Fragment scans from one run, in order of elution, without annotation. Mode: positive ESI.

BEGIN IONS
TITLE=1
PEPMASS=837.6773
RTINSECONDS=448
81.0677 1
115.0742 1
147.1143 1
160.1065 1
164.1014 1
177.1176 1
184.0745 1
190.1047 1
215.1588 1
233.1754 1
253.1153 1
311.2921 7
312.2951 7
362.2609 1
370.2910 1
487.3181 1
535.6622 1
674.8928 1
718.7255 1
833.7081 1
834.7516 1
837.6786 100
END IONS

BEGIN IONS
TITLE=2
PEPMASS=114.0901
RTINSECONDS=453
83.0580 10
102.0088 14
111.0131 10
114.0919 100
END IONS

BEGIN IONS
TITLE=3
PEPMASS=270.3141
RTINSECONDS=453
99.1136 6
118.0838 7
128.0701 11
134.0926 9
149.1288 6
159.1603 8
210.1244 6
213.1138 4
270.3157 100
END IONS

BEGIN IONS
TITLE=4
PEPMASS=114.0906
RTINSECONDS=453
103.2522 8
103.2716 5
105.9529 13
114.0884 100
END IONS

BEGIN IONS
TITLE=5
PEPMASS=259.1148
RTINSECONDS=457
93.0675 5
110.0953 4
111.0819 4
164.9198 5
199.0775 2
237.8580 3
240.2031 3
240.2212 4
241.1535 5
241.2345 2
257.1445 3
257.2992 4
259.1133 100
END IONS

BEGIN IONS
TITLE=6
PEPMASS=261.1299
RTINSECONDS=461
140.0856 8
208.8824 9
259.1119 25
261.1270 100
END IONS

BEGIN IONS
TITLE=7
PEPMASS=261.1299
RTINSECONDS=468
86.0952 14
95.0839 13
183.8778 19
247.0842 13
259.1258 11
261.1337 100
END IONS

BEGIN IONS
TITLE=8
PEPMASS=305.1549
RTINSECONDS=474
113.0563 18
123.0791 10
126.9379 20
158.0341 19
166.0228 9
171.0062 10
175.0927 5
212.2408 13
217.1016 16
221.1576 12
226.0819 14
232.8824 9
233.9806 19
276.0967 9
303.1409 54
305.1578 100
END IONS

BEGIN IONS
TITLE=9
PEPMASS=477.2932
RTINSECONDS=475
91.0535 5
98.9833 84
116.9938 17
147.1199 8
165.0540 5
167.0705 11
192.0715 5
253.0451 27
254.0454 6
271.0562 4
309.1036 27
310.1060 13
327.1334 5
365.1648 100
366.1709 17
383.1448 5
406.1891 6
421.2287 17
422.2298 8
431.3499 22
432.3532 9
475.2904 6
END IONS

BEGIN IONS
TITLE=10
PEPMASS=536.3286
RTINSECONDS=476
147.1166 6
153.0693 13
177.0115 5
198.9054 4
253.0422 58
254.0379 6
271.0498 12
282.2764 21
283.2803 6
299.3058 9
309.1081 22
365.1670 100
366.1726 10
383.1761 22
421.1811 6
421.2302 98
422.2328 19
439.2409 11
477.2902 42
478.2939 7
479.2991 4
533.3441 6
END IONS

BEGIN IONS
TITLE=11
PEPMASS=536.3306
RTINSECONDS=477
91.0557 16
147.1127 26
195.0247 16
253.0421 74
271.0501 18
272.0531 10
281.2929 10
282.2813 48
283.2759 9
309.1049 24
365.1651 100
366.1721 18
367.1722 13
383.1736 25
421.2321 98
422.2295 17
439.2379 23
477.2925 61
478.2931 13
495.3220 9
499.2676 11
533.3623 10
END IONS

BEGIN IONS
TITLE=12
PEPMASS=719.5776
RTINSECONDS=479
87.0437 5
117.0890 1
186.1223 1
204.1264 1
251.2232 1
283.2641 4
298.1786 1
301.0446 1
309.2796 8
310.2818 3
329.2411 1
427.2397 2
496.2396 1
498.4962 1
515.5334 1
536.2656 1
715.8703 1
716.4611 1
716.5619 2
716.6497 1
716.7740 1
719.5803 100
END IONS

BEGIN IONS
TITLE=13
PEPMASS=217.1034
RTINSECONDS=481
89.0692 12
217.1042 100
END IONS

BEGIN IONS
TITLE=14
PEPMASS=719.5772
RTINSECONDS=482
81.0320 1
89.0561 1
117.0904 3
121.1036 1
137.1330 1
158.0973 1
175.1319 1
233.1686 1
283.2617 1
283.2873 1
284.2672 2
299.2582 1
309.2785 15
310.2761 2
310.3043 1
311.2896 1
349.2843 1
475.2899 1
716.2673 1
716.5775 1
717.4405 1
719.5804 100
END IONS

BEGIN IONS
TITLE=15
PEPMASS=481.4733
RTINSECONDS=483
98.9824 5
225.2334 23
226.2160 93
227.2211 16
243.2433 35
244.2422 7
254.2516 10
255.2498 8
271.2792 5
281.2993 18
282.2786 100
283.2816 14
299.3030 37
300.3077 13
479.3303 4
481.4728 53
END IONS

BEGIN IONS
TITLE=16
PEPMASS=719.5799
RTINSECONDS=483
81.0673 1
87.0422 2
117.0917 1
175.1318 2
283.2639 1
284.2674 1
309.2786 12
310.2866 2
311.2886 1
716.4772 1
716.5175 1
716.6277 1
719.5804 100
END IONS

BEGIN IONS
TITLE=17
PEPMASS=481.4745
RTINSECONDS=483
98.9826 7
225.2283 27
226.2158 100
227.2184 15
243.2419 44
244.2457 4
254.2473 8
255.2542 6
281.2948 26
282.2784 100
283.2831 14
299.3080 64
300.3090 9
463.4669 5
479.2761 4
479.4416 5
481.4738 49
END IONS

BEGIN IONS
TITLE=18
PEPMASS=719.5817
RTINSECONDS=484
83.0834 1
87.0443 1
108.0822 1
117.0898 2
147.0644 1
154.1321 1
166.1263 1
175.1396 1
255.2299 1
283.2547 1
284.2696 2
309.2778 14
310.2819 1
312.2885 1
325.2057 1
327.0794 1
437.2169 1
627.7795 1
716.4557 1
717.4269 1
717.4995 1
719.5822 100
END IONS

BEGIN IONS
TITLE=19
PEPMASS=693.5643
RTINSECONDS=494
117.0899 3
135.1145 1
149.1330 2
227.0172 2
233.1830 3
283.2638 16
284.2664 3
285.2622 1
309.2803 14
310.2792 2
363.2115 1
375.7412 1
531.3422 1
689.4423 1
690.4504 2
690.4830 2
690.5795 2
690.6299 1
691.4376 2
691.5811 2
691.6147 2
693.5668 100
END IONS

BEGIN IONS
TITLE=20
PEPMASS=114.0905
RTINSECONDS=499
90.9472 8
102.0094 10
103.0085 21
111.0138 10
114.0902 100
END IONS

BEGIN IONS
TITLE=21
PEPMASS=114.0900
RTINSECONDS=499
86.0607 8
91.5022 13
98.3634 5
99.5059 23
100.5054 12
103.0098 19
114.0904 100
END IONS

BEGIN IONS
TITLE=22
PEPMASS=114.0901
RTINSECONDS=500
102.0097 29
114.0907 100
END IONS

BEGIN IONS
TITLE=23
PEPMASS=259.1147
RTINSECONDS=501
97.0628 12
98.9860 8
137.0827 16
167.0530 16
187.1325 11
188.1213 11
231.1005 10
257.0956 9
257.2141 7
257.2646 6
259.1156 100
END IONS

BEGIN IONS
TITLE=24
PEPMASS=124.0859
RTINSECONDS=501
83.0585 2
84.0533 1
124.0863 100
END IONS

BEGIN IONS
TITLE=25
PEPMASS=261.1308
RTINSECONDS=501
165.0609 4
201.1608 5
229.1412 3
244.2062 4
245.1333 5
259.0937 5
261.1311 100
END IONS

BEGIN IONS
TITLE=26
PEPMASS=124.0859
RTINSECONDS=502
83.0594 8
95.0889 3
108.0748 2
119.8772 2
119.9726 2
124.0860 100
END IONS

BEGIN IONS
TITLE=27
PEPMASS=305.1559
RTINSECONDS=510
87.0449 11
134.0934 11
175.0388 10
205.0510 8
212.2372 5
261.2224 8
261.2459 15
263.8548 11
303.1409 32
303.1894 8
303.3090 30
305.1559 100
END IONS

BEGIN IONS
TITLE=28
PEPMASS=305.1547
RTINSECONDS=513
91.0516 15
94.0439 12
107.0485 9
121.1001 8
121.9680 6
133.0828 10
159.0862 6
185.1182 10
193.0665 8
193.7734 5
208.1064 3
229.1448 9
236.2152 12
261.2517 10
264.9028 7
289.2126 8
303.1056 6
303.1459 30
303.2993 6
305.1573 100
END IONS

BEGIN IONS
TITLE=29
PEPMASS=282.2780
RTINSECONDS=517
89.0577 14
95.0858 10
97.0912 15
100.0732 12
109.0985 6
121.1016 11
127.1108 11
128.0985 8
149.1326 9
153.1278 12
170.1568 11
197.0967 12
198.0013 6
212.2031 16
215.1691 6
223.1145 10
240.2679 9
245.1342 8
249.9036 11
265.2589 10
280.2855 7
282.2817 100
END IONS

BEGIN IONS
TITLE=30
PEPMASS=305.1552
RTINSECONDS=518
89.0556 6
91.0519 10
120.0811 7
147.9844 11
149.0889 11
169.1190 8
171.0107 8
185.0963 10
235.2108 4
238.9534 6
262.8304 7
289.1278 5
303.1478 25
303.3139 12
305.1562 100
END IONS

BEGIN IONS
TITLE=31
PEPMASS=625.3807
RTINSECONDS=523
93.0683 6
149.1304 9
246.9245 6
269.0375 15
325.0959 20
345.0678 15
346.0665 8
381.1684 9
401.1319 87
402.1374 13
457.1922 72
458.1955 11
469.2089 15
513.2590 53
514.2610 19
569.3193 100
570.3199 38
571.3257 7
622.0297 27
623.3979 10
623.6392 6
625.3835 95
END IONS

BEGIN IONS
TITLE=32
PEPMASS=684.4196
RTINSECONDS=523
87.0435 5
93.0701 5
147.1165 12
233.0394 7
269.0375 8
300.2568 5
311.2888 6
345.0679 31
401.1315 41
402.1346 18
457.1932 74
458.1978 18
459.1971 5
513.2521 74
514.2490 12
569.3183 27
570.3200 8
625.3799 100
626.3804 35
647.3610 5
681.3975 7
681.5368 7
END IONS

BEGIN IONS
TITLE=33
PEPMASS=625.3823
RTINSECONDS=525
149.1300 9
168.0582 8
229.0079 8
251.0490 12
269.0333 8
283.2626 24
345.0678 48
401.1298 76
402.1300 21
457.1906 45
458.1931 10
459.2117 10
469.1971 11
513.2556 67
514.2505 16
569.3143 100
570.3163 29
622.0293 37
622.4139 17
623.0380 12
623.3795 12
625.3818 59
END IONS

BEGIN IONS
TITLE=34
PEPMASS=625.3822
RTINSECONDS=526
149.1349 14
246.9232 19
247.0123 28
255.2351 13
269.0366 14
283.2630 14
345.0656 46
346.0677 14
401.1321 85
402.1293 24
457.1943 100
458.1985 14
469.2065 16
513.2515 88
514.2688 19
569.3208 67
570.3289 20
571.3290 23
622.0294 50
622.4108 19
623.4269 16
625.3757 96
END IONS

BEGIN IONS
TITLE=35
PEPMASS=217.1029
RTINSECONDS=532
147.1145 4
217.1036 100
END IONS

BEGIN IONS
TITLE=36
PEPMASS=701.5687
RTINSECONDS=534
79.0548 1
80.9535 2
85.1018 3
115.1086 2
117.0923 3
121.1005 1
149.0653 2
173.1552 2
175.1330 2
191.1782 2
214.1541 2
283.2585 2
322.3230 2
323.3014 2
367.2780 1
399.4299 2
467.3294 2
698.4725 3
698.6128 2
699.4702 5
699.9868 2
701.5694 100
END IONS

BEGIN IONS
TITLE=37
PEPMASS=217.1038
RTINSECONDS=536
133.0638 10
147.1126 13
164.1292 18
174.1845 12
176.1196 16
190.1264 7
217.1034 100
END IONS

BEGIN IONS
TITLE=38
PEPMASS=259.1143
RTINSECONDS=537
118.0644 6
123.1166 7
135.0776 6
224.0404 6
230.2499 6
259.1127 100
END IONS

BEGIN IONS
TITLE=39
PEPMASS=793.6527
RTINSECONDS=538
233.1734 1
255.2306 1
283.2637 1
284.2683 1
285.2717 2
311.2930 5
312.2955 4
313.2996 1
789.4556 1
789.5212 1
790.5031 1
791.5101 1
791.5601 1
791.6011 1
793.6534 100
END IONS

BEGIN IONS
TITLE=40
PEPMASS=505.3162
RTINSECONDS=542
93.0708 8
149.1335 16
226.0778 6
254.2445 19
261.1412 6
282.2756 10
287.1431 7
305.3677 6
311.2921 9
312.3109 6
316.1863 6
322.1429 5
335.1201 6
337.1294 100
338.1296 13
339.1250 7
457.2841 7
503.2881 19
503.3525 28
503.4824 6
503.5271 12
505.3204 28
END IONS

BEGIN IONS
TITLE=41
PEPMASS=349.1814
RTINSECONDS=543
85.1031 23
89.0599 14
117.0584 10
123.0764 8
133.0932 11
145.0986 13
150.1795 6
152.0720 14
165.0567 9
173.1299 9
183.0691 8
195.1212 7
249.1894 7
277.2089 9
279.9767 4
332.3233 3
333.2830 6
335.2993 6
347.1588 33
347.3425 27
349.1814 100
END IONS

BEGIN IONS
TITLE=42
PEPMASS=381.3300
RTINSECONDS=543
87.0419 5
116.1102 4
129.0458 27
130.0457 6
131.0233 4
145.0407 14
146.0422 4
149.0959 3
152.1012 3
195.1283 4
209.1369 3
310.2486 3
318.2605 3
337.3515 5
346.2738 3
347.2881 8
363.3244 11
365.3008 6
379.1427 3
379.2429 19
379.2947 4
381.3293 100
END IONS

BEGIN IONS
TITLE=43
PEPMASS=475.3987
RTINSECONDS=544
98.9832 28
116.9924 13
133.0847 10
155.0192 38
171.0125 57
172.0149 9
173.0098 13
191.0219 10
223.1173 27
224.1194 12
321.1328 10
337.1292 9
363.1683 11
391.3029 28
392.3095 7
431.3505 10
472.2834 9
472.7663 7
473.2749 12
473.3049 32
473.3456 18
475.3982 100
END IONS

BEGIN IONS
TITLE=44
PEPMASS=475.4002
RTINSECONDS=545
79.0524 12
97.1052 9
98.9852 20
116.9910 14
133.0972 10
137.0070 9
149.1304 24
152.9981 14
155.0205 33
171.0113 50
193.1541 10
223.1147 37
224.1207 16
239.1107 10
293.1010 22
321.1285 15
391.3042 14
392.3118 20
472.4980 12
473.2947 28
473.3399 46
475.3970 100
END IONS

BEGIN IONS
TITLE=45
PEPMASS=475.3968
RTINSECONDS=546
98.9808 22
133.0881 17
137.0074 29
149.1320 57
153.0025 15
165.0959 12
171.0104 75
172.0126 22
173.0069 11
223.1134 24
239.1154 19
293.1012 42
321.1348 20
391.3102 22
431.3656 29
459.2846 15
472.2849 17
472.3227 23
473.3000 34
473.3543 16
473.4922 17
475.4008 100
END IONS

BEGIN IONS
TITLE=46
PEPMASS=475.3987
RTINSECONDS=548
121.0995 9
149.1310 32
155.0191 11
157.1054 7
169.0566 6
171.0126 70
172.0133 9
221.0669 7
232.2023 6
239.1149 6
240.1165 8
247.2394 7
293.0992 25
312.2954 8
321.1330 15
391.3070 18
407.2944 8
457.3888 6
472.3345 10
473.3387 23
473.4911 10
475.4028 100
END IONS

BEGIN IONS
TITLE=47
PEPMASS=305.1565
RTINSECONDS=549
89.0558 9
133.0813 10
135.0885 8
175.9012 5
217.1071 6
237.1259 10
303.1386 70
303.3011 6
305.1569 100
END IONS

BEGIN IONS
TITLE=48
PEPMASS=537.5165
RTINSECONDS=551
133.0879 6
187.1223 44
199.1226 15
200.1318 13
213.1397 10
281.2643 5
281.2966 10
282.2784 27
283.2798 5
299.3026 9
340.2870 12
354.3012 8
355.3086 11
369.3310 6
381.1528 5
382.1657 6
534.3557 11
534.3934 6
534.4787 6
535.3236 10
535.5236 8
537.5158 100
END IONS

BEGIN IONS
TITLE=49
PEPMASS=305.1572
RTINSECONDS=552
180.8026 6
212.2333 6
222.1159 4
260.1621 4
303.0974 4
303.1402 16
303.1739 4
305.1557 100
END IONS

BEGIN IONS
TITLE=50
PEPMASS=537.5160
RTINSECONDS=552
89.0569 4
174.1126 4
186.1152 10
187.1213 25
188.1264 4
199.1236 8
200.1277 6
213.1383 10
227.1533 4
281.2944 4
282.2783 10
283.2810 9
299.3080 4
341.3011 5
354.3020 7
355.3087 6
356.3151 6
369.3289 10
381.1544 8
534.3633 9
535.3360 10
537.5153 100
END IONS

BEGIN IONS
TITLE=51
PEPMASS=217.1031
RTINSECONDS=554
109.8207 15
217.1019 100
END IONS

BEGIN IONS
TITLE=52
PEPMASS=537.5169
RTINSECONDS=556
93.0715 3
171.0958 3
173.1081 3
186.1114 4
187.1213 21
188.1235 5
199.1222 9
200.1271 7
213.1405 8
227.1586 3
282.2747 8
283.2777 4
299.3044 9
340.2907 3
354.3069 4
355.3075 7
369.3264 5
370.3268 3
381.1522 3
534.3457 5
535.3408 5
537.5137 100
END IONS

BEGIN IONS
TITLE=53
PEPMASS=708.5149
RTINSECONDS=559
251.0469 7
327.0771 30
383.1392 13
439.2053 30
440.2068 10
495.2651 53
496.2671 16
497.2714 4
541.2582 5
551.3277 16
552.3333 7
607.3907 20
608.3929 7
663.4533 100
664.4584 39
665.4556 6
708.5175 9
END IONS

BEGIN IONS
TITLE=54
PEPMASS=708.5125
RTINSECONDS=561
251.0480 5
327.0767 16
383.1323 11
439.2021 23
440.2043 7
495.2645 48
496.2679 10
541.2634 17
551.3249 11
607.3909 16
608.3915 7
663.4548 100
664.4568 32
665.4648 14
705.5019 4
708.5094 12
END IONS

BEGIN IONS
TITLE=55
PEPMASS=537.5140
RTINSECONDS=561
160.0986 4
187.1215 23
188.1220 3
199.1222 11
200.1287 5
254.2522 2
281.2940 16
282.2790 34
283.2771 3
299.3027 23
300.3093 8
340.2859 4
354.3006 3
355.3109 6
356.3159 3
369.3247 9
370.3342 3
381.1534 7
534.3489 3
535.3336 7
535.5045 2
537.5172 100
END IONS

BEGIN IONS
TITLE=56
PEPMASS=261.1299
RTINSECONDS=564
118.0601 7
219.1708 10
261.1323 100
END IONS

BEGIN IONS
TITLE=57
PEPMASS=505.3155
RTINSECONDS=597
93.0682 7
107.0821 5
149.1283 14
171.0651 4
175.1299 7
308.2337 5
336.1172 10
337.1289 100
338.1353 8
339.1266 5
341.2263 6
418.3635 4
441.1255 4
457.2847 4
502.3515 6
502.5218 7
503.2820 26
503.3508 31
503.5297 6
505.3186 42
END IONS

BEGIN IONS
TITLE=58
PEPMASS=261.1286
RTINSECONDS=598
77.0370 7
105.0688 7
261.1279 100
END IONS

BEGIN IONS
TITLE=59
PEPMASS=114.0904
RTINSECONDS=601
84.9360 8
86.0573 9
102.0092 5
103.0063 22
108.9625 14
114.0905 100
END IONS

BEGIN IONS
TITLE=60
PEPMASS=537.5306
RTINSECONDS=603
186.1119 5
187.1223 19
199.1197 9
200.9316 5
213.1364 4
281.2948 21
282.2786 100
283.2816 11
299.3043 26
354.3058 6
355.3069 9
369.1187 6
369.3274 7
381.1507 6
535.3465 4
END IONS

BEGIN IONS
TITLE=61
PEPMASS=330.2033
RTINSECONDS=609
84.0440 5
99.9386 5
107.0629 6
124.0850 48
125.0658 6
125.0868 9
141.0696 6
148.0889 9
149.0740 7
165.1125 26
166.1150 5
190.0910 6
205.8811 6
207.1257 100
208.1299 14
230.1361 11
261.7292 5
266.8977 6
269.9312 5
308.8976 16
326.9108 14
330.1998 10
END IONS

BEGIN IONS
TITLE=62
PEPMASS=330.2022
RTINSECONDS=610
82.0483 15
124.0846 100
148.0841 20
165.1146 41
166.1254 14
192.9803 14
204.8874 23
207.1236 90
208.1284 34
220.8819 15
227.8820 13
230.1450 34
233.9859 15
234.8822 15
251.0793 13
251.1949 16
255.8590 13
262.9097 14
285.1409 14
307.9144 13
308.9004 67
326.9054 31
END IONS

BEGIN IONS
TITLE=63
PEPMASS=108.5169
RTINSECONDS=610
80.9431 17
85.0099 16
86.0051 16
88.9953 21
95.0108 37
96.0092 12
97.0092 16
98.0111 37
98.9493 12
106.0141 100
107.0150 31
END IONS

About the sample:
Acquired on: maXis
Run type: blank
Dataset: AMG 500 09202016
MassIVE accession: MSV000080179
